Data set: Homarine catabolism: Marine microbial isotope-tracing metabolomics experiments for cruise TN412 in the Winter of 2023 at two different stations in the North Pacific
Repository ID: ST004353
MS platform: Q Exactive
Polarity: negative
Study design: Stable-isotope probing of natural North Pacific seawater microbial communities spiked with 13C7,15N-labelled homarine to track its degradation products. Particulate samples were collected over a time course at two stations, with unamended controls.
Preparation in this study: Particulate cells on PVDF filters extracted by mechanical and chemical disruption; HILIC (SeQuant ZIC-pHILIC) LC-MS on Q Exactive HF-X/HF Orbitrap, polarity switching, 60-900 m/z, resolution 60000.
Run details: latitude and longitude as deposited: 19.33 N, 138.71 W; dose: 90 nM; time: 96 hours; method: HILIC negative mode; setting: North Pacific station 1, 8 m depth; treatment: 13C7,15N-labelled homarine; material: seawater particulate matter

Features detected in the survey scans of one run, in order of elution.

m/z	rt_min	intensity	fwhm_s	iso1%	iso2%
72.992	12.15	4.8e4	6	-	-
256.947	12.16	6.9e4	60	-	-
212.018	12.16	4.8e4	41	-	-
311.897	12.18	6.2e4	49	-	-
174.940	12.18	4.1e4	10	-	-
76.990	12.19	3.8e5	8	-	-
192.972	12.19	1.8e5	76	-	-
79.029	12.19	5.2e4	18	-	-
300.924	12.19	5.2e4	34	-	-
129.055	12.19	5.2e4	61	-	-
337.906	12.19	4.8e4	18	-	-
283.638	12.19	4.6e4	219	-	-
190.974	12.21	4.2e5	79	-	-
61.002	12.21	1.8e5	5	-	-
61.005	12.21	6.1e4	5	-	-
256.922	12.21	5.6e4	11	-	-
100.985	12.21	5.3e4	22	-	-
256.236	12.21	4.4e4	10	-	-
341.109	12.23	9.4e4	9	-	-
172.062	12.24	1.5e5	13	-	-
161.083	12.24	9.8e4	6	-	-
185.083	12.24	7.5e4	10	-	-
255.923	12.24	6.4e4	15	-	-
117.045	12.24	6.2e4	9	-	-
127.050	12.24	6.1e4	25	-	-
178.062	12.24	5.9e4	61	-	-
135.030	12.24	5.6e4	26	-	-
200.057	12.24	5.6e4	13	-	-
94.004	12.24	5.3e4	12	-	-
191.057	12.24	5.1e4	19	-	-
188.057	12.24	4.7e4	6	-	-
149.067	12.24	4.5e4	8	-	-
137.046	12.24	4.4e4	15	-	-
193.073	12.24	4.4e4	19	-	-
143.035	12.24	4.4e4	18	-	-
121.051	12.26	4.2e5	34	-	-
122.035	12.26	3.2e5	11	-	-
116.024	12.26	1.3e5	14	-	-
228.089	12.26	5.2e4	28	-	-
159.030	12.26	4.8e4	15	-	-
243.433	12.26	4.8e4	7	-	-
176.082	12.26	4.5e4	14	-	-
212.132	12.29	4.9e4	178	-	-
156.056	12.30	7.5e4	13	-	-
129.091	12.32	9.2e4	35	-	-
193.973	12.32	6.7e4	57	-	-
198.956	12.33	5.9e4	36	-	-
186.025	12.33	5.5e4	8	-	-
263.912	12.33	4.1e4	14	-	-
146.045	12.35	1.7e5	9	-	-
191.975	12.35	1.6e5	54	-	-
196.062	12.38	5.1e4	24	-	-
188.057	12.39	8.4e4	9	-	-
158.046	12.39	7.3e4	40	-	-
87.044	12.41	2.6e5	91	-	-
91.021	12.41	1.6e5	90	-	-
213.074	12.43	1.4e5	7	-	-
61.017	12.43	1.2e5	18	-	-
61.027	12.44	7.0e4	17	-	-
110.043	12.46	8.7e4	28	-	-
243.100	12.46	5.5e4	7	-	-
200.057	12.46	4.6e4	6	-	-
311.398	12.46	4.3e4	15	-	-
312.398	12.47	5.3e4	14	-	-
61.004	12.49	7.0e4	18	-	-
75.993	12.50	4.1e5	222	-	-
104.034	12.50	9.1e4	12	-	-
74.024	12.54	1.6e5	18	-	-
170.996	12.54	5.3e4	43	-	-
183.067	12.55	9.4e4	36	-	-
214.048	12.57	3.9e5	11	-	-
84.019	12.60	1.4e5	6	-	-
147.048	12.60	1.1e5	4	-	-
135.067	12.60	9.5e4	17	-	-
165.077	12.60	9.1e4	22	-	-
120.019	12.60	8.5e4	55	-	-
114.019	12.60	8.2e4	26	-	-
98.035	12.60	7.9e4	5	-	-
123.019	12.60	7.5e4	8	-	-
188.094	12.60	5.2e4	24	-	-
94.040	12.60	4.8e4	19	-	-
72.008	12.60	4.5e4	5	-	-
179.057	12.60	4.4e4	20	-	-
200.057	12.60	4.2e4	21	-	-
102.055	12.61	2.6e5	5	-	-
101.060	12.61	1.6e5	87	-	-
131.035	12.64	4.3e5	17	-	-
163.062	12.64	4.0e5	16	-	-
133.051	12.64	3.7e5	16	-	-
118.040	12.64	3.7e5	21	-	-
90.009	12.64	3.5e5	41	-	-
171.067	12.64	3.2e5	21	-	-
150.066	12.64	2.7e5	17	-	-
147.067	12.64	2.6e5	16	-	-
162.067	12.64	2.1e5	16	-	-
189.078	12.64	1.5e5	17	-	-
146.071	12.64	1.5e5	22	-	-
89.013	12.64	1.4e5	15	-	-
198.078	12.64	1.3e5	12	-	-
119.024	12.64	1.2e5	15	-	-
244.016	12.64	1.1e5	14	-	-
141.001	12.64	9.5e4	54	-	-
249.970	12.64	8.7e4	69	-	-
162.078	12.64	6.5e4	33	-	-
158.072	12.64	5.9e4	46	-	-
199.073	12.64	5.7e4	14	-	-
158.035	12.64	5.0e4	12	-	-
137.054	12.64	4.7e4	10	-	-
169.051	12.64	4.6e4	27	-	-
229.084	12.64	4.4e4	12	-	-
157.051	12.66	2.9e5	15	-	-
315.069	12.66	6.0e4	8	-	-
243.100	12.66	5.6e4	11	-	-
168.027	12.66	5.3e4	10	-	-
154.061	12.67	4.6e4	12	-	-
186.025	12.69	3.7e5	12	-	-
134.048	12.69	1.3e5	8	-	-
103.052	12.69	8.7e4	8	-	-
192.039	12.69	8.5e4	11	-	-
302.007	12.69	7.2e4	13	-	-
157.011	12.69	4.7e4	38	-	-
151.056	12.71	2.1e5	9	-	-
150.052	12.71	9.7e4	8	-	-
129.031	12.71	8.3e4	7	-	-
150.058	12.71	6.5e4	10	-	-
106.068	12.71	5.8e4	9	-	-
151.062	12.72	3.8e5	10	-	-
144.056	12.72	1.6e5	17	-	-
133.040	12.72	1.3e5	16	-	-
173.046	12.72	1.2e5	15	-	-
119.060	12.72	9.6e4	16	-	-
216.089	12.72	9.2e4	12	-	-
210.078	12.72	8.0e4	13	-	-
174.067	12.72	7.8e4	16	-	-
155.035	12.72	7.1e4	18	-	-
174.078	12.72	6.9e4	18	-	-
204.089	12.72	6.1e4	19	-	-
188.023	12.72	5.5e4	11	-	-
203.093	12.72	5.4e4	21	-	-
205.073	12.72	4.2e4	13	-	-
130.040	12.74	4.0e5	15	9	-
96.056	12.74	1.3e5	29	-	-
202.073	12.74	1.2e5	17	-	-
200.094	12.74	7.4e4	15	-	-
194.997	12.74	7.0e4	14	-	-
122.071	12.74	5.1e4	26	-	-
176.082	12.74	4.5e4	13	-	-
66.008	12.75	4.0e5	9	-	-
124.051	12.75	2.5e5	18	-	-
125.035	12.75	1.2e5	14	-	-
137.035	12.75	1.1e5	15	-	-
104.024	12.75	1.0e5	15	-	-
61.036	12.75	8.2e4	89	-	-
140.046	12.75	7.9e4	30	-	-
135.030	12.75	7.2e4	15	-	-
181.014	12.75	7.1e4	12	-	-
117.020	12.75	6.8e4	18	-	-
79.029	12.75	6.4e4	30	-	-
84.027	12.75	5.9e4	15	-	-
84.044	12.75	5.2e4	11	-	-
100.985	12.78	5.3e4	25	-	-
61.027	12.80	7.5e4	18	-	-
112.998	12.81	4.2e4	14	-	-
171.138	12.83	4.3e4	58	-	-
76.987	12.84	3.0e5	6	-	-
61.004	12.86	4.7e4	8	-	-
133.032	12.88	4.3e4	8	-	-
132.029	12.89	1.8e5	5	-	-
61.027	12.91	5.1e4	10	-	-
148.112	12.92	4.7e4	11	-	-
61.001	12.94	2.7e5	6	-	-
132.029	12.95	2.9e5	8	-	-
146.024	12.95	4.8e4	31	-	-
172.010	12.98	8.4e4	9	-	-
133.026	12.98	6.8e4	8	-	-
88.039	12.98	6.0e4	9	-	-
79.029	12.98	5.8e4	18	-	-
204.088	12.98	5.2e4	32	-	-
61.027	13.00	7.3e4	12	-	-
199.073	13.00	4.4e4	5	-	-
156.000	13.01	8.1e4	54	-	-
124.051	13.03	1.8e5	8	-	-
202.073	13.03	1.0e5	16	-	-
61.004	13.03	6.3e4	6	-	-
143.035	13.03	4.1e4	12	-	-
61.017	13.04	2.2e5	7	-	-
157.011	13.06	4.4e4	11	-	-
256.922	13.08	6.7e4	16	-	-
221.439	13.08	4.8e4	9	-	-
138.019	13.09	6.1e4	29	-	-
61.036	13.09	6.0e4	32	-	-
61.001	13.14	2.2e5	6	-	-
172.957	13.14	4.2e4	7	-	-
310.898	13.15	7.5e4	47	-	-
312.897	13.15	4.4e4	14	-	-
194.906	13.17	4.1e4	29	-	-
151.039	13.18	5.4e4	56	-	-
415.147	13.18	4.2e4	14	-	-
300.924	13.20	5.9e4	17	-	-
117.928	13.20	5.2e4	7	-	-
129.018	13.20	4.1e4	29	-	-
311.898	13.21	8.9e4	12	-	-
61.004	13.21	5.4e4	6	-	-
146.054	13.23	6.3e4	54	-	-
178.062	13.23	5.3e4	16	-	-
205.073	13.23	4.4e4	18	-	-
143.035	13.23	4.2e4	15	-	-
220.938	13.24	6.3e4	23	-	-
148.062	13.24	5.1e4	14	-	-
193.973	13.26	6.5e4	13	-	-
137.046	13.26	5.7e4	26	-	-
172.051	13.26	4.2e4	9	-	-
193.073	13.28	6.0e4	15	-	-
151.062	13.28	5.8e4	12	-	-
191.057	13.28	5.3e4	15	-	-
179.057	13.28	4.6e4	26	-	-
155.036	13.28	4.4e4	15	-	-
128.034	13.28	4.2e4	4	-	-
82.040	13.29	4.4e5	13	-	-
122.035	13.29	4.3e5	7	-	-
82.029	13.29	4.2e5	21	-	-
81.045	13.29	4.2e5	42	-	-
110.035	13.29	3.3e5	7	-	-
95.024	13.29	3.3e5	7	-	-
107.024	13.29	3.0e5	7	-	-
123.055	13.29	2.9e5	33	-	-
159.067	13.29	2.8e5	29	-	-
111.055	13.29	2.5e5	7	-	-
124.051	13.29	2.5e5	15	-	-
65.997	13.29	2.5e5	7	-	-
108.019	13.29	2.4e5	7	-	-
86.024	13.29	2.2e5	46	-	-
162.067	13.29	2.1e5	20	-	-
76.987	13.29	2.1e5	6	-	-
93.008	13.29	2.0e5	8	-	-
149.046	13.29	2.0e5	8	-	-
121.040	13.29	1.9e5	14	-	-
138.066	13.29	1.9e5	27	-	-
97.040	13.29	1.8e5	7	-	-
177.078	13.29	1.5e5	30	-	-
134.071	13.29	1.4e5	7	-	-
125.035	13.29	1.4e5	7	-	-
99.019	13.29	1.3e5	6	-	-
161.046	13.29	1.2e5	14	-	-
108.056	13.29	1.1e5	10	-	-
84.019	13.29	1.1e5	7	-	-
111.019	13.29	1.1e5	15	-	-
201.078	13.29	9.9e4	9	-	-
113.035	13.29	9.5e4	17	-	-
164.046	13.29	9.0e4	7	-	-
96.008	13.29	9.0e4	9	-	-
166.062	13.29	8.9e4	17	-	-
94.004	13.29	8.4e4	15	-	-
164.082	13.29	8.3e4	16	-	-
171.006	13.29	7.9e4	14	-	-
152.046	13.29	7.4e4	33	-	-
191.093	13.29	6.9e4	12	-	-
127.050	13.29	6.9e4	23	-	-
138.030	13.29	6.8e4	8	-	-
135.030	13.29	6.0e4	14	-	-
180.077	13.29	5.7e4	11	-	-
115.029	13.29	5.6e4	19	-	-
132.019	13.29	5.1e4	14	-	-
94.040	13.29	5.0e4	15	-	-
84.044	13.29	5.0e4	29	-	-
230.105	13.29	5.0e4	14	-	-
196.062	13.29	4.9e4	35	-	-
159.030	13.29	4.3e4	14	-	-
96.019	13.29	4.1e4	9	-	-
116.024	13.31	1.7e5	17	-	-
135.055	13.31	1.1e5	28	-	-
76.003	13.31	6.7e4	74	-	-
158.046	13.31	6.6e4	19	-	-
158.072	13.31	4.6e4	36	-	-
216.089	13.32	8.9e4	17	-	-
104.024	13.32	8.5e4	14	-	-
198.956	13.32	5.8e4	15	-	-
253.924	13.34	4.4e4	10	-	-
130.040	13.37	3.9e5	12	-	-
124.051	13.37	2.7e5	17	-	-
147.067	13.37	2.4e5	6	-	-
160.051	13.37	1.6e5	12	-	-
187.062	13.37	1.4e5	15	-	-
190.073	13.37	1.2e5	4	-	-
147.029	13.37	1.2e5	9	-	-
142.040	13.37	9.8e4	5	-	-
165.078	13.37	9.1e4	4	-	-
147.056	13.37	5.6e4	7	-	-
228.089	13.37	5.5e4	38	-	-
242.933	13.37	4.8e4	38	-	-
85.040	13.37	4.2e4	18	-	-
112.039	13.38	4.9e4	33	-	-
117.928	13.38	4.1e4	12	-	-
61.005	13.40	4.3e4	14	-	-
61.017	13.41	2.5e5	9	-	-
275.125	13.43	5.6e4	8	-	-
148.112	13.43	4.8e4	42	-	-
312.398	13.46	5.4e4	28	-	-
221.943	13.46	4.8e4	19	-	-
256.923	13.49	4.4e4	22	-	-
98.024	13.51	1.5e5	121	-	-
61.017	13.51	1.3e5	22	-	-
203.093	13.51	5.4e4	54	-	-
136.051	13.52	4.4e5	8	-	-
120.056	13.52	4.2e5	19	-	-
66.009	13.52	3.8e5	7	-	-
134.035	13.52	3.3e5	34	-	-
175.062	13.52	2.3e5	7	-	-
116.024	13.52	1.3e5	7	-	-
119.024	13.52	1.2e5	6	-	-
173.083	13.52	1.2e5	9	-	-
167.997	13.52	1.1e5	12	-	-
184.062	13.52	1.0e5	4	-	-
150.030	13.52	8.0e4	16	-	-
120.019	13.52	7.3e4	5	-	-
210.078	13.52	6.7e4	7	-	-
117.020	13.52	6.5e4	5	-	-
162.078	13.52	6.0e4	7	-	-
94.004	13.52	5.9e4	19	-	-
137.046	13.52	5.6e4	6	-	-
92.032	13.52	5.5e4	29	-	-
95.060	13.52	5.3e4	30	-	-
178.062	13.52	5.2e4	6	-	-
84.027	13.52	5.1e4	37	-	-
199.062	13.52	5.1e4	6	-	-
151.062	13.52	4.9e4	17	-	-
237.089	13.52	4.8e4	12	-	-
196.062	13.52	4.8e4	30	-	-
94.040	13.52	4.8e4	6	-	-
117.045	13.52	4.3e4	37	-	-
200.057	13.52	4.3e4	7	-	-
188.094	13.54	4.4e4	7	-	-
122.071	13.54	4.4e4	4	-	-
140.965	13.55	1.1e5	131	-	-
101.023	13.57	1.3e5	37	-	-
72.008	13.57	5.1e4	85	-	-
230.955	13.57	4.9e4	50	-	-
158.035	13.57	4.4e4	9	-	-
199.170	13.57	4.3e4	7	-	-
145.013	13.58	1.5e5	10	-	-
100.039	13.58	7.3e4	22	-	-
312.897	13.58	4.8e4	14	-	-
61.998	13.61	1.2e5	220	-	-
243.434	13.61	4.1e4	9	-	-
157.011	13.61	4.1e4	7	-	-
61.036	13.63	8.6e4	22	-	-
194.970	13.63	4.7e4	7	-	-
100.003	13.63	4.2e4	8	-	-
256.424	13.64	6.5e4	30	-	-
133.013	13.68	4.4e5	9	-	-
61.001	13.68	3.1e5	7	-	-
122.035	13.68	2.9e5	12	-	-
148.961	13.68	1.2e5	132	-	-
110.024	13.68	5.8e4	19	-	-
159.030	13.68	5.4e4	15	-	-
127.050	13.69	5.2e4	6	-	-
210.059	13.71	1.2e5	37	-	-
255.923	13.71	8.0e4	10	-	-
137.046	13.71	4.7e4	5	-	-
190.974	13.72	4.5e5	130	-	-
76.987	13.72	2.3e5	6	-	-
61.027	13.72	7.4e4	30	-	-
220.938	13.72	5.3e4	8	-	-
117.045	13.72	5.1e4	6	-	-
212.017	13.72	4.6e4	138	-	-
90.009	13.74	3.4e5	9	-	-
134.981	13.74	2.7e5	136	-	-
204.088	13.74	4.9e4	8	-	-
98.966	13.74	4.3e4	52	-	-
176.082	13.74	4.2e4	17	-	-
311.398	13.75	6.3e4	28	-	-
254.425	13.77	4.2e4	11	-	-
220.945	13.80	5.5e4	19	-	-
158.963	13.80	4.6e4	30	-	-
90.970	13.81	4.5e5	93	-	-
312.897	13.83	5.4e4	13	-	-
135.970	13.83	4.7e4	20	-	-
283.630	13.83	4.1e4	6	-	-
78.918	13.84	5.5e4	61	-	-
147.030	13.84	5.5e4	23	-	-
175.024	13.86	1.7e5	10	-	-
141.001	13.86	1.0e5	54	-	-
129.055	13.88	6.2e4	29	-	-
61.027	13.91	6.7e4	15	-	-
169.051	13.91	6.0e4	22	-	-
183.067	13.91	6.0e4	9	-	-
115.029	13.91	5.5e4	43	-	-
92.032	13.91	5.4e4	12	-	-
201.078	13.91	5.4e4	6	-	-
93.045	13.91	5.0e4	8	-	-
176.046	13.91	4.9e4	14	-	-
203.093	13.92	4.9e4	25	-	-
95.060	13.92	4.4e4	11	-	-
179.056	13.95	1.6e5	10	-	-
90.970	13.97	3.9e5	23	-	-
172.976	13.97	9.5e4	122	-	-
65.997	13.98	2.7e5	6	-	-
103.003	13.98	1.6e5	10	-	-
117.018	13.98	8.5e4	13	-	-
151.039	13.98	5.2e4	42	-	-
